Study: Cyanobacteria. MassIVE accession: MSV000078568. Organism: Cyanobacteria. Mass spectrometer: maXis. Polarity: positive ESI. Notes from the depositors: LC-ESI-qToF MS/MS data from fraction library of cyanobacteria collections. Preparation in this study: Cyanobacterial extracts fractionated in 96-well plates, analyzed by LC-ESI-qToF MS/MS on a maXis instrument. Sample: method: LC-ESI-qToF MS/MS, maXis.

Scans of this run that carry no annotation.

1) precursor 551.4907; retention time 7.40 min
<moz>194.1531 226.9502 281.1335 300.1243 312.8386 350.8836 414.1210 418.8723 426.6664 451.0457 461.2275 463.2050 465.2238 477.7797 480.8248 505.2431 509.1643 522.2277 523.2758 532.2199 533.2441 548.3635</moz>
<I>592 523 592 697 558 651 523 616 511 558 871 743 824 651 511 569 592 999 999 778 651 558</I>

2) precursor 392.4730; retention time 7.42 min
<moz>105.0290 138.0512 166.0855 172.0334 192.1332 206.1413 220.1667 221.1722 222.1817 236.1553 238.1738 250.1769 251.1791 265.1297 290.2079 321.1426 333.3193 371.2340 374.2992 375.3030 381.2594 390.2734</moz>
<I>228 218 274 223 204 218 497 865 279 325 209 999 530 209 209 214 237 204 730 502 214 293</I>

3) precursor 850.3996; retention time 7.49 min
<moz>148.0961 226.9423 231.1375 249.1467 354.3482 360.1961 367.2907 370.2914 385.6896 491.6798 494.3935 495.3938 495.4994 500.3080 515.3424 519.8654 554.6464 647.4286 657.3778 739.1647 827.4797 832.0473</moz>
<I>142 75 160 73 75 77 429 85 77 93 999 207 72 81 72 77 77 120 88 73 94 72</I>

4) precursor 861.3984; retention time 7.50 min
<moz>100.1121 139.1475 219.8230 226.9508 226.9786 256.2613 257.2658 294.2925 325.7375 361.1303 367.2967 378.2177 484.8210 494.3947 495.4002 496.3947 527.8539 677.3896 677.8831 698.4530 852.0548 859.5641</moz>
<I>216 67 63 149 95 161 103 63 63 64 187 178 71 999 301 63 72 167 169 64 89 80</I>

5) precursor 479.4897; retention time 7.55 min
<moz>140.0661 167.0272 170.9924 177.0007 191.0345 228.1032 280.1088 281.2022 301.0474 305.9734 313.1715 323.9572 338.1602 342.3145 347.6773 351.6811 352.1776 353.0855 356.1808 360.6939 361.1740 450.3338</moz>
<I>666 651 757 878 741 605 681 696 696 741 620 726 620 772 939 681 893 787 999 833 818 757</I>

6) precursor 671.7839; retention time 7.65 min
<moz>200.9510 226.9561 262.9267 276.9342 284.9218 330.1830 459.2751 466.8240 467.9037 472.9057 479.2881 509.4405 534.7638 541.2624 543.8022 574.3534 605.9452 607.1066 613.1177 618.3862 646.8773 660.3889</moz>
<I>814 740 851 740 758 740 999 814 777 814 851 962 814 833 851 962 777 758 869 758 814 814</I>

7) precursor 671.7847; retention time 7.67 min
<moz>158.9603 159.0826 187.0840 192.0675 273.1855 288.9219 353.2095 374.2389 414.2128 414.8893 432.7821 471.1293 533.5364 576.1293 576.7648 601.7601 604.8735 607.6957 608.5103 623.1760 668.3290 669.4793</moz>
<I>446 504 398 407 417 407 407 446 446 427 475 514 534 398 446 456 398 523 388 417 417 999</I>

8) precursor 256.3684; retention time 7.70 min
<moz>60.9057 75.0396 97.0636 107.0020 109.0987 111.1163 123.1178 147.1170 151.1458 152.8238 165.8906 169.9232 170.1931 178.9785 185.1219 200.8756 214.9178 230.0828 238.2491 239.1038 254.0914 254.2564</moz>
<I>567 506 456 567 530 567 543 493 456 604 506 567 567 543 506 654 469 543 999 641 592 481</I>

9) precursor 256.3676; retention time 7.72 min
<moz>88.0700 130.1232 139.1075 144.0582 156.1004 158.9450 183.9325 185.9837 188.9452 189.1657 207.1823 208.0740 211.0265 214.9148 222.1330 226.9964 231.9670 238.1815 241.1356 242.9529 254.1484 254.7865</moz>
<I>722 869 869 814 888 777 703 832 907 944 832 869 925 722 832 851 740 795 740 999 888 888</I>

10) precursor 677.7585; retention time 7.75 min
<moz>114.9878 155.9636 219.0946 226.9471 243.9431 262.9241 274.1702 300.1271 350.8840 357.2529 392.8500 403.2871 411.0444 525.7978 539.1455 595.9032 637.2635 660.5746 664.4723 674.3571 675.2875 675.3580</moz>
<I>535 473 491 999 412 386 447 386 394 386 403 508 482 412 429 561 447 403 403 429 412 526</I>

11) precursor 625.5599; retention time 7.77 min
<moz>203.0165 226.9503 424.8937 447.3307 465.2212 479.2407 480.2448 485.8211 537.2406 551.2593 552.2725 553.2783 554.2799 565.2783 566.2838 567.2976 604.4296 605.4466 622.4468 623.2574 623.3725 623.4526</moz>
<I>278 525 345 288 324 690 438 273 268 309 674 999 412 412 875 345 335 361 361 283 335 288</I>

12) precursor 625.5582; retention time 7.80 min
<moz>176.0717 226.9527 297.1545 357.1912 368.2226 457.7921 479.2451 480.2509 481.2502 490.3167 491.3106 492.2472 494.2736 508.1343 538.2391 552.2720 553.2780 565.2913 566.3005 582.1483 611.4981 623.5584</moz>
<I>343 411 313 319 300 356 552 435 331 778 558 300 300 306 313 999 521 619 325 325 300 362</I>

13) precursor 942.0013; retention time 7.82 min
<moz>226.9462 266.1334 303.1915 345.2549 363.2114 372.9692 379.9029 386.2628 490.3149 521.2352 583.7489 610.4709 647.8608 659.3605 669.4055 685.3790 686.3842 709.7776 758.2145 779.5645 883.3354 896.0904</moz>
<I>495 355 338 363 322 347 421 363 438 363 438 330 454 487 404 999 735 330 371 470 338 347</I>

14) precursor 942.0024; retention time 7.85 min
<moz>158.9631 226.9477 242.9574 339.2909 355.2272 490.3169 552.1824 685.3719 686.3868 687.3891 689.3831 740.8738 748.8080 761.9169 814.2911 833.7632 850.2653 867.1400 886.8688 896.5305 902.4267 921.3242</moz>
<I>470 999 253 253 253 500 382 488 587 452 282 259 270 264 276 253 276 264 300 259 264 253</I>

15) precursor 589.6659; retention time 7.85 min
<moz>128.9486 226.9484 235.1371 237.2165 256.0282 294.2086 306.9936 313.2711 319.2321 335.2638 358.1585 366.2627 382.8481 386.8611 402.1877 456.8305 487.3021 494.4086 495.5552 551.2803 552.9355 586.4824</moz>
<I>487 912 749 549 500 537 500 549 500 562 725 662 549 712 587 999 525 500 500 549 587 599</I>

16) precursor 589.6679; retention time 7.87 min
<moz>100.1064 196.9417 226.9474 231.2047 262.9220 266.1519 313.2752 337.2735 388.8666 453.3698 457.2974 494.5667 499.2908 518.7288 553.6268 555.8577 577.5201 578.1834 585.2094 586.5050 587.0256 587.8455</moz>
<I>610 805 610 638 749 597 916 694 680 707 597 694 680 638 694 624 999 610 638 638 916 749</I>

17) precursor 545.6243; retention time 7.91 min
<moz>109.0997 233.0693 248.0858 262.9125 263.1255 263.9718 266.9838 305.3461 332.2749 362.9222 405.4258 425.2630 469.0010 475.5219 479.2827 490.3191 492.8250 497.1635 500.3409 508.8200 525.4718 542.5586</moz>
<I>618 713 682 603 729 713 586 603 634 603 856 761 586 999 872 698 825 666 809 586 698 792</I>

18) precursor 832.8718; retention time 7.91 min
<moz>100.1088 102.0550 107.9658 226.9523 229.1610 340.2809 360.8856 449.2104 461.4686 467.3839 468.3824 469.3910 490.3062 496.3962 530.8405 663.4215 695.7599 724.2737 758.9633 768.7303 769.5140 769.9225</moz>
<I>116 108 95 97 103 87 83 89 85 999 337 180 99 89 91 130 93 89 108 91 97 85</I>

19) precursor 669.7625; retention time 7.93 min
<moz>151.0879 217.1945 226.9480 262.9239 275.1184 314.8670 332.9577 348.9786 353.2609 400.9156 424.8996 518.6892 526.7325 573.3099 593.1318 617.4518 637.4536 642.2403 654.5171 656.2695 662.7030 667.9023</moz>
<I>745 762 779 898 881 762 745 847 779 745 745 864 898 812 762 881 762 999 745 812 796 948</I>

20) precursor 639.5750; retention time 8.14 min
<moz>158.9636 226.9489 333.2369 334.2400 429.0229 447.2105 461.2390 465.2272 479.2421 480.2422 519.2471 537.2569 551.2620 552.2720 553.2745 565.2750 566.2823 579.2942 593.2560 607.2851 624.2995 636.4501</moz>
<I>334 233 516 163 168 182 188 241 578 283 166 216 250 999 174 241 163 598 174 281 182 208</I>

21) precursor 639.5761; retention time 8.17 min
<moz>115.0846 123.1140 245.0584 329.1740 344.1055 465.2203 470.3513 479.2438 493.2504 506.2644 535.2556 536.2602 551.2544 552.2676 553.2731 565.2772 579.2928 580.2946 596.2954 602.8732 611.2890 637.2707</moz>
<I>187 214 218 194 175 214 233 536 295 190 284 206 202 999 214 517 509 361 210 194 225 322</I>

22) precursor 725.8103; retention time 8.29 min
<moz>141.0493 191.0231 204.0597 208.2069 226.9506 245.1746 285.2443 319.2615 463.2209 469.2796 475.4071 497.3085 498.3042 519.8017 548.5402 566.8881 622.3040 624.3110 625.2709 677.5089 710.5954 723.4309</moz>
<I>384 275 269 621 768 282 423 307 288 999 282 941 391 288 282 314 339 295 275 275 333 333</I>

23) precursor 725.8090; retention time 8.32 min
<moz>127.0356 142.1695 203.0578 226.9477 264.2547 285.2404 352.1711 394.2595 416.2127 421.2291 442.8818 469.2791 497.3064 498.3119 499.3296 577.2640 591.8314 625.4756 658.8745 661.3560 722.9987 723.4684</moz>
<I>307 378 346 645 338 535 307 338 433 330 401 999 952 378 346 425 362 354 315 330 354 322</I>

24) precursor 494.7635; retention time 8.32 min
<moz>136.9976 220.9298 226.9507 230.0548 242.2765 243.2810 262.9528 277.1332 288.9192 339.0431 350.8802 354.0070 356.9070 378.8615 381.2900 383.0794 407.1828 449.1203 491.3138 493.0664</moz>
<I>745 763 763 890 654 672 799 981 617 781 726 854 999 781 799 854 599 781 654 908</I>

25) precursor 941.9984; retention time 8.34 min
<moz>132.9843 204.1084 265.9656 301.2019 321.2384 347.2335 362.9208 413.9184 437.7819 501.1858 505.1897 539.2255 617.6576 660.3657 685.3777 687.3763 754.2338 805.8360 816.8180 853.8414 898.3528 917.2922</moz>
<I>904 714 935 745 761 872 698 682 698 777 777 856 730 999 714 840 888 698 698 777 698 793</I>

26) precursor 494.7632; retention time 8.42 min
<moz>135.1175 158.9630 217.1600 226.9486 284.1230 288.9205 289.9315 309.7235 325.2591 340.0071 351.6744 356.9781 382.3317 387.0972 400.1723 417.3376 430.2655 430.9179 465.3991 470.2798 474.3145 484.7636</moz>
<I>156 209 152 554 225 999 156 177 156 156 148 152 213 160 152 152 213 193 156 249 189 160</I>

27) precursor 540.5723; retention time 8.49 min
<moz>167.1784 199.0931 226.9414 243.1441 285.2369 313.2729 400.7189 451.6873 463.2507 469.8180 498.2179 498.4844 504.0354 506.3432 523.4723 524.4669 529.3625 537.8737 538.1852 538.3756 538.7643 538.8456</moz>
<I>408 431 591 384 799 959 415 415 408 392 447 400 440 384 999 424 695 951 415 408 424 440</I>

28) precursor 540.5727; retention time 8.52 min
<moz>102.0675 133.0838 155.1064 232.1266 257.1062 285.2387 300.2230 313.2710 321.1985 400.1521 403.1830 417.2398 442.5151 443.0259 457.8147 472.7944 472.9501 523.4723 524.4764 529.3618 538.3145 538.5707</moz>
<I>261 241 318 266 236 456 312 999 308 328 246 312 256 271 266 241 282 697 374 369 241 333</I>

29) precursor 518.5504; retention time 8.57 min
<moz>133.0907 166.0971 283.8716 289.1629 353.2584 359.2639 373.7505 385.1656 395.7185 430.2201 463.8893 480.2877 502.4644 507.3441 507.3918 507.4949 507.8625 515.3527 515.8127 516.3576 516.4999 516.8311</moz>
<I>585 585 450 423 432 432 486 450 441 414 513 477 477 783 459 504 450 459 576 999 531 540</I>

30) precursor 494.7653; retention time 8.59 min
<moz>133.0854 158.9593 166.0846 188.1011 226.9504 269.2861 288.9247 290.2168 305.2787 314.2757 335.1234 350.1281 358.1754 362.9303 383.4655 433.0901 454.8234 455.7490 462.1176 492.2632 492.3047 492.7959</moz>
<I>506 414 328 892 906 328 999 321 321 328 414 328 371 364 328 442 357 328 421 400 364 364</I>

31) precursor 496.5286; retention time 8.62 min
<moz>188.1000 226.9516 290.9252 362.9371 373.7071 455.2046 478.3491 485.3428 485.8420 493.8466 494.3782 494.5666</moz>
<I>43 202 40 73 59 44 42 70 69 58 40 999</I>

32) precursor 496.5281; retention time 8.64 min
<moz>133.0847 226.9477 240.2635 276.1526 341.0526 362.9319 380.8613 382.8327 386.0902 394.2660 410.7004 429.1671 430.9164 453.7863 475.2888 485.3522 486.3363 493.7719 494.2953 494.4442 494.5646 494.7789</moz>
<I>70 228 45 48 47 58 43 69 49 49 54 45 43 47 48 92 47 58 49 46 999 60</I>

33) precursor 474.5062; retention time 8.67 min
<moz>177.1084 226.9469 244.1252 252.8797 351.6964 353.1378 373.2612 380.7527 405.1544 408.0193 419.0905 437.2599 447.0208 463.3186 471.3298 471.3596 471.7686 471.7989 472.3335 472.3597 472.4907 472.8454</moz>
<I>421 342 359 351 526 429 307 315 333 342 359 307 298 438 526 578 333 315 946 999 421 421</I>

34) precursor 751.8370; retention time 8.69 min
<moz>206.0773 226.9500 242.9230 282.3182 285.2495 298.3266 339.2872 340.2834 356.9031 385.2946 457.3087 469.2783 470.2793 495.2982 496.2928 497.3098 498.3099 523.3222 673.4652 709.3856 711.3841 749.5072</moz>
<I>261 347 418 299 423 364 418 429 272 266 272 809 299 347 261 999 304 836 255 423 782 521</I>

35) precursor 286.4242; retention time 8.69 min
<moz>90.0237 98.1063 158.1172 211.2049 213.7894 220.9372 242.0132 248.7772 264.0186 268.3070 269.2981 284.3312</moz>
<I>654 690 818 745 654 545 726 690 854 999 636 636</I>

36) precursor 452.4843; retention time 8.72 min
<moz>135.0506 155.0794 265.1127 280.2992 320.9530 333.1880 336.2935 337.6706 340.2130 366.1081 368.2472 371.1605 375.4417 390.3063 411.8319 414.2646 426.2305 429.4244 446.7158 449.2920 449.8081 450.7920</moz>
<I>680 597 722 611 611 597 638 611 777 611 735 999 597 611 597 611 611 750 874 874 735 819</I>

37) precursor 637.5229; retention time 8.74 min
<moz>226.9525 430.9127 431.9193 459.2255 491.2424 492.2484 493.2454 501.2266 502.2296 505.2532 521.2139 533.2537 535.2339 550.2574 551.2605 552.2544 553.2699 563.2308 572.5988 577.2376 618.4517 635.4454</moz>
<I>125 91 96 70 425 115 88 178 73 76 103 70 110 999 555 136 76 166 70 76 71 80</I>

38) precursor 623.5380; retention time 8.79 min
<moz>475.2141 476.2171 477.2278 479.2404 485.2288 503.2450 515.2399 522.2521 531.2348 532.2442 533.2468 535.2336 549.2407 550.2535 551.2607 552.2686 559.2335 560.2303 577.2347 605.2737 606.2687 621.4103</moz>
<I>313 627 261 322 413 275 343 360 999 369 237 290 519 513 560 442 598 258 270 419 290 272</I>

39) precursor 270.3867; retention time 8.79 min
<moz>172.8601 200.0175 215.2197 231.1347 252.2061</moz>
<I>817 840 863 999 908</I>

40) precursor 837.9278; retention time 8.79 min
<moz>197.1070 215.0124 219.9364 226.9505 294.2498 341.2254 363.1544 369.2087 371.1574 398.8825 403.0463 431.1784 470.2354 512.1347 554.2560 556.8685 591.3599 617.4424 683.4611 702.8851 757.5186 835.4940</moz>
<I>272 291 253 999 354 240 405 342 323 247 253 247 253 259 481 240 247 247 253 329 278 291</I>

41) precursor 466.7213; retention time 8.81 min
<moz>172.0737 223.1412 239.1485 276.9107 284.2937 295.1969 331.7250 343.8185 348.2455 349.3789 351.1889 351.8455 370.0469 390.2585 411.7259 425.3179 430.2928 430.8057 431.2891 442.1255 445.3656 464.2895</moz>
<I>438 459 398 561 469 469 449 561 459 438 459 459 387 571 479 449 999 530 958 469 459 479</I>

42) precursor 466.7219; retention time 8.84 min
<moz>127.0713 134.0923 163.8581 242.2782 288.9225 294.7318 330.9320 354.2723 379.4692 383.1723 384.3378 406.1691 408.3858 421.3755 430.2776 430.3051 447.0557 448.3820 464.2448 464.5111 465.1284 465.2005</moz>
<I>589 474 500 986 551 653 666 602 487 692 615 551 525 487 602 525 525 487 999 512 487 538</I>

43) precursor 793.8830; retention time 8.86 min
<moz>220.1698 226.9513 227.9483 243.9699 263.1246 263.2361 294.9365 299.2477 409.1659 437.1834 438.3095 485.8675 511.9011 555.9819 592.8033 617.3095 618.8926 725.5347 757.5468 757.8699 769.9694 790.5532</moz>
<I>333 999 371 333 363 318 333 333 356 378 378 378 333 318 325 348 341 583 325 371 356 462</I>

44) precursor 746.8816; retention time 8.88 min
<moz>145.0449 164.9244 185.0392 195.1788 211.2131 243.0911 285.2404 339.2885 365.1559 459.2544 469.2699 469.3156 469.3819 495.2836 497.3111 498.3189 523.3256 549.4832 589.4833 709.3707 714.3127 744.6099</moz>
<I>237 233 242 237 233 242 439 399 255 233 999 273 251 372 632 296 788 475 614 358 224 273</I>

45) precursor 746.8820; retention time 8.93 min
<moz>101.0189 149.1331 226.9496 243.0866 243.1814 264.2674 285.2397 311.2570 313.2660 339.2925 395.2554 469.2782 494.5605 495.2876 497.3055 523.3212 524.3196 549.4822 576.4413 709.3735 719.3588 744.5976</moz>
<I>133 130 206 242 140 130 456 176 196 415 143 184 125 311 313 999 235 280 133 224 191 250</I>

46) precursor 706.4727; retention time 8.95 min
<moz>157.9895 158.9627 161.1340 226.9474 262.2560 281.0790 307.1549 327.2179 369.1217 424.8221 430.9271 431.9594 465.7769 529.4321 551.8288 569.1551 585.1164 624.1172 634.4348 702.4717 703.4371 704.5099</moz>
<I>585 999 694 828 634 512 524 597 597 548 792 597 597 536 524 609 560 560 658 585 828 682</I>

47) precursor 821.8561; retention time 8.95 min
<moz>176.9315 228.1361 288.9295 364.3128 379.9232 436.9032 443.8055 447.8936 493.1367 617.1721 658.3276 735.2000 747.4061 751.5302 751.6554 752.5356 753.5409 779.0914 818.5195 818.5750 819.5010 819.5945</moz>
<I>92 102 104 100 94 114 94 104 104 92 100 106 94 999 102 413 169 104 114 90 293 283</I>

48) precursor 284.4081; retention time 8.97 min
<moz>70.0912 86.9612 111.1170 116.9860 121.1001 127.9677 144.9633 155.0838 179.0975 211.1494 219.0373 232.2566 239.8998 265.2465 269.2033 282.2777</moz>
<I>864 711 692 749 807 769 749 961 711 999 769 730 826 769 692 615</I>

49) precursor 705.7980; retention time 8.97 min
<moz>134.9969 158.9686 217.0833 226.9514 262.2426 304.8916 313.2628 328.8786 389.2250 430.9104 431.8965 466.5191 503.8648 523.4746 535.2594 553.8769 562.4233 657.5452 661.4442 664.8056 689.1539 702.4438</moz>
<I>241 241 295 999 248 329 302 369 268 396 241 536 235 255 288 375 248 282 262 275 282 302</I>

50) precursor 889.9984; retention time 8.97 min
<moz>226.9440 288.9211 299.0617 357.1503 450.2498 483.8079 495.2904 523.3317 558.2595 579.2432 586.8106 628.8373 751.1201 751.5311 752.5328 753.5184 819.5071 841.5214 842.7859 846.4640 875.5049 887.3675</moz>
<I>290 305 435 305 305 290 549 336 328 320 320 282 282 816 999 473 313 290 404 313 366 343</I>

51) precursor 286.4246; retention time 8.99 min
<moz>102.0939 109.0960 111.1172 116.1075 161.1388 176.1276 196.1754 210.1071 213.8880 220.9395 235.1925 238.9548 264.0246 266.2408 284.2943</moz>
<I>45 43 40 48 53 42 53 43 44 91 51 45 52 42 999</I>

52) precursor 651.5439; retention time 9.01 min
<moz>158.9654 226.9496 230.1421 240.2085 433.2464 463.2126 491.2415 492.2498 501.2309 518.2331 524.2571 530.8934 535.2355 547.2944 550.2547 551.2633 552.2672 563.2236 648.1051 648.4371 649.3480 649.4371</moz>
<I>470 632 206 233 224 242 587 314 242 336 246 219 506 322 999 820 332 565 242 269 224 237</I>

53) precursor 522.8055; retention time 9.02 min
<moz>184.8852 234.1714 235.1282 270.3135 275.1984 276.2061 288.2803 311.0485 320.8840 338.6617 340.2344 385.2591 409.2711 427.2205 479.2762 521.3027</moz>
<I>540 486 473 999 581 635 486 837 635 554 473 486 662 756 526 513</I>

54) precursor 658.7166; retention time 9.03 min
<moz>148.0295 158.9589 177.1128 184.8852 326.0597 328.2444 481.2735 516.1017 551.3098 587.1780 597.7803 602.3965 626.6050 629.3725 650.2446 655.5194 656.5220</moz>
<I>766 575 698 506 534 602 492 547 520 520 520 547 629 575 479 821 999</I>

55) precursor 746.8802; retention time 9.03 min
<moz>91.0403 137.1349 149.1332 200.9477 201.0803 209.0069 238.9119 285.2422 313.2756 313.3056 314.2750 339.2885 469.2717 494.5698 495.2855 497.3063 523.3234 524.3328 549.4827 709.3848 710.3708 744.6129</moz>
<I>267 241 288 267 340 235 246 272 366 256 261 340 748 246 717 601 999 330 549 288 251 466</I>

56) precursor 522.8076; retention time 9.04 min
<moz>97.0995 111.9682 159.1168 236.1393 275.1915 365.1483 384.2561 389.1036 398.8988 447.0090 455.1740 479.3802 488.3400 489.8230 506.5139 520.6022 520.8585</moz>
<I>888 962 685 869 740 999 666 796 703 740 722 759 888 926 703 796 759</I>

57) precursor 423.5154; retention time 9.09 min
<moz>122.0587 147.9395 206.9058 220.9287 224.1674 243.9384 288.9205 294.9394 308.0927 317.0103 365.2085 365.2807 383.1596 384.2421 384.7700 385.1793 386.2585 387.2642 394.7401 404.7776 413.3013 421.3281</moz>
<I>259 400 281 394 259 248 999 281 270 243 275 238 292 448 254 265 275 373 281 243 362 367</I>

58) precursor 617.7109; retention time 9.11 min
<moz>154.8482 156.1384 221.1416 226.9585 258.2774 259.0839 263.1385 278.2757 288.9247 313.2735 335.8100 338.2832 358.2331 360.2545 469.2512 493.5234 494.2619 569.0101 596.4749 597.4957 614.3781 615.9093</moz>
<I>653 653 627 640 589 615 755 576 999 602 755 563 883 845 576 589 640 679 679 627 627 691</I>

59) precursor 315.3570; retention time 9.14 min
<moz>118.9634 175.1460 175.8947 191.0636 219.1193 235.1521 236.1326 249.9103 257.2456 267.2182 275.2568 276.2084 279.1562 291.9192 296.9485 312.1960 313.1742 313.2368 313.2729</moz>
<I>399 421 368 589 568 683 515 389 473 463 526 557 379 484 505 389 389 421 999</I>

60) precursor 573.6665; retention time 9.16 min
<moz>226.9435 235.1216 252.8729 291.2115 295.9482 310.9140 320.1035 340.2956 354.8818 356.9256 393.2704 397.2581 409.2051 440.9326 479.7581 520.8618 538.2770 541.3454 552.4952 569.8270 570.8468 571.4968</moz>
<I>640 655 624 655 593 734 593 671 687 655 624 671 999 624 749 811 874 655 655 702 640 671</I>
